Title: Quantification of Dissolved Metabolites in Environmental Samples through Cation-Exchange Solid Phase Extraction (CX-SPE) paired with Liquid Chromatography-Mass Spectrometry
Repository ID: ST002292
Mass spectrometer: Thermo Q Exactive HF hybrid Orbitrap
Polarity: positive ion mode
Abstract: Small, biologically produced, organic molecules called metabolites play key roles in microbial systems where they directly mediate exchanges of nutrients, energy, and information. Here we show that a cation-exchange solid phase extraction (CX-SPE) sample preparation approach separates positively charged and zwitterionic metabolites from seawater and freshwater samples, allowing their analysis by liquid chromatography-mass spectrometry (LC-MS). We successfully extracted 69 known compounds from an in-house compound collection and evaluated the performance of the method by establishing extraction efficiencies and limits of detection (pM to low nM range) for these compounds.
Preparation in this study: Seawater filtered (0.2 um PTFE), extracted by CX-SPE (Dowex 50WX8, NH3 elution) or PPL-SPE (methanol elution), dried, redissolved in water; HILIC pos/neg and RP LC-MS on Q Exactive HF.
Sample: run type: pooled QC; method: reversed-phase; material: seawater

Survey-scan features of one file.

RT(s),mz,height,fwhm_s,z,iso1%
45,98.985,3.2e5,3,-,-
45,97.005,2.4e5,3,-,-
45,125.130,2.0e5,3,-,-
45,613.159,1.9e5,2,-,-
45,247.014,1.8e5,4,-,-
45,125.096,1.7e5,14,-,-
45,204.033,1.6e5,4,-,-
45,103.062,1.5e5,3,-,-
45,115.948,1.4e5,4,-,-
45,113.096,1.3e5,3,-,-
45,139.112,1.3e5,11,-,-
45,187.006,1.2e5,2,-,-
45,215.016,1.0e5,2,-,-
45,108.081,6.2e4,2,-,-
46,266.123,3.9e5,2,-,-
46,222.549,2.9e5,5,-,-
46,98.091,2.6e5,2,-,-
46,283.148,2.5e5,2,-,-
46,433.988,9.7e4,1,-,-
46,231.098,9.4e4,1,-,-
46,217.118,7.0e4,4,-,-
46,213.278,7.0e4,2,-,-
46,425.177,4.0e5,4,-,-
46,312.116,4.0e5,2,-,-
46,139.143,3.6e5,3,-,-
46,188.092,3.6e5,4,-,-
46,173.043,3.3e5,5,-,-
46,216.020,2.9e5,6,-,-
46,193.004,2.7e5,5,-,-
46,165.988,2.5e5,4,-,-
46,113.071,2.5e5,5,-,-
46,177.033,2.2e5,7,-,-
46,160.023,2.1e5,45,-,-
46,332.103,1.7e5,2,-,-
46,150.964,1.4e5,3,-,-
46,174.015,1.4e5,5,-,-
46,90.038,1.3e5,1,-,-
46,222.999,1.3e5,5,-,-
46,259.966,1.2e5,5,-,-
46,186.036,1.1e5,1,-,-
46,134.003,1.1e5,4,-,-
46,138.136,1.0e5,1,-,-
46,184.969,9.0e4,2,-,-
46,187.996,8.6e4,3,-,-
46,121.065,8.5e4,4,-,-
46,231.971,5.4e5,4,-,-
46,147.031,2.2e5,8,-,-
46,201.009,2.1e5,4,-,-
46,161.006,2.1e5,4,-,-
46,180.380,1.8e5,4,-,-
46,308.091,1.8e5,3,-,-
46,144.079,1.7e5,2,-,-
46,181.646,1.7e5,3,-,-
46,447.159,1.6e5,5,-,-
46,208.955,1.5e5,5,-,-
46,164.067,1.3e5,7,-,-
46,153.033,1.3e5,8,-,-
46,211.105,1.2e5,2,-,-
46,165.009,1.1e5,3,-,-
46,261.980,1.0e5,3,-,-
46,124.019,1.0e5,3,-,-
46,101.116,9.5e4,3,-,-
46,211.062,8.3e4,10,-,-
46,250.991,7.9e4,6,-,-
47,166.053,5.7e5,5,-,-
47,200.076,5.5e5,2,-,-
47,172.019,5.5e5,5,-,-
47,202.014,4.7e5,5,-,-
47,185.042,4.2e5,9,-,-
47,266.075,3.8e5,2,-,-
47,199.975,3.4e5,6,-,-
47,100.937,3.0e5,5,-,-
47,137.971,2.7e5,4,-,-
47,142.071,2.3e5,4,-,-
47,152.071,2.3e5,6,-,-
47,293.491,2.2e5,2,-,-
47,147.034,2.1e5,3,-,-
47,162.034,1.9e5,3,-,-
47,162.045,1.7e5,3,-,-
47,199.997,1.6e5,4,-,-
47,190.029,1.5e5,4,-,-
47,233.967,1.4e5,4,-,-
47,157.047,1.4e5,7,-,-
47,167.963,1.3e5,10,-,-
47,239.951,1.3e5,4,-,-
47,188.050,1.3e5,4,-,-
47,156.984,1.2e5,6,-,-
47,194.966,1.2e5,4,-,-
47,249.937,1.2e5,4,-,-
47,160.007,1.2e5,7,-,-
47,147.115,1.2e5,3,-,-
47,256.941,1.1e5,2,-,-
47,292.079,1.1e5,2,-,-
47,152.036,1.0e5,9,-,-
47,188.128,1.0e5,6,-,-
47,202.107,9.8e4,2,-,-
47,237.075,9.8e4,5,-,-
47,163.003,9.7e4,4,-,-
47,146.998,7.2e4,4,-,-
47,279.029,6.6e4,2,-,-
